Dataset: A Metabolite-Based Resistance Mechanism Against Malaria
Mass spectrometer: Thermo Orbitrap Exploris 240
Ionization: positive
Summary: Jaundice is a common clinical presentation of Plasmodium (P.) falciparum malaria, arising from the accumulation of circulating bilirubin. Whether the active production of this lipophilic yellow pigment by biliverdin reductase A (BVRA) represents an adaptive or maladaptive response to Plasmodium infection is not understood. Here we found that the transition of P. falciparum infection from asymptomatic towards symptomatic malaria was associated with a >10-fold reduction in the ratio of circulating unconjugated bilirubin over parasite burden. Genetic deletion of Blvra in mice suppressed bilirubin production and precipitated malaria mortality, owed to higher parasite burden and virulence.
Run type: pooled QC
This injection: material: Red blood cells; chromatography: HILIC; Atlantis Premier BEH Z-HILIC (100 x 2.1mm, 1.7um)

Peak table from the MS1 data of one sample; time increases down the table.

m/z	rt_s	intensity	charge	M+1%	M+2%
757.050	829	1.7e5	-	-	-
759.552	829	8.0e4	-	-	-
892.234	830	7.9e4	-	-	-
756.949	830	6.8e4	-	-	-
374.301	832	1.0e5	-	-	-
206.055	832	8.0e4	-	-	-
846.943	833	8.7e4	-	-	-
839.665	833	8.2e4	-	-	-
759.200	833	7.6e4	-	-	-
840.666	833	7.6e4	-	-	-
847.054	834	7.4e4	-	-	-
893.412	835	8.2e4	-	-	-
347.167	836	1.5e5	-	-	-
757.651	836	1.2e5	-	-	-
846.608	836	9.4e4	-	-	-
793.997	836	8.0e4	-	-	-
758.399	836	7.0e4	-	-	-
850.280	837	7.9e4	-	-	-
844.663	837	7.8e4	-	-	-
799.997	837	7.2e4	-	-	-
794.156	837	6.7e4	-	-	-
842.833	838	1.0e5	-	-	-
757.701	838	1.0e5	-	-	-
839.442	838	7.8e4	-	-	-
891.353	838	7.3e4	-	-	-
852.305	838	7.2e4	-	-	-
799.946	838	6.6e4	-	-	-
335.192	839	2.6e5	-	-	-
796.736	839	1.1e5	-	-	-
838.051	839	8.4e4	-	-	-
185.076	840	1.5e5	-	-	-
846.552	840	6.8e4	-	-	-
842.054	840	1.2e5	1	78	67
891.525	840	1.0e5	-	-	-
846.997	840	1.0e5	-	-	-
798.474	840	7.2e4	-	-	-
794.576	840	7.0e4	-	-	-
447.067	841	6.4e5	1	11	-
842.166	841	1.8e5	-	-	-
805.635	841	1.4e5	-	-	-
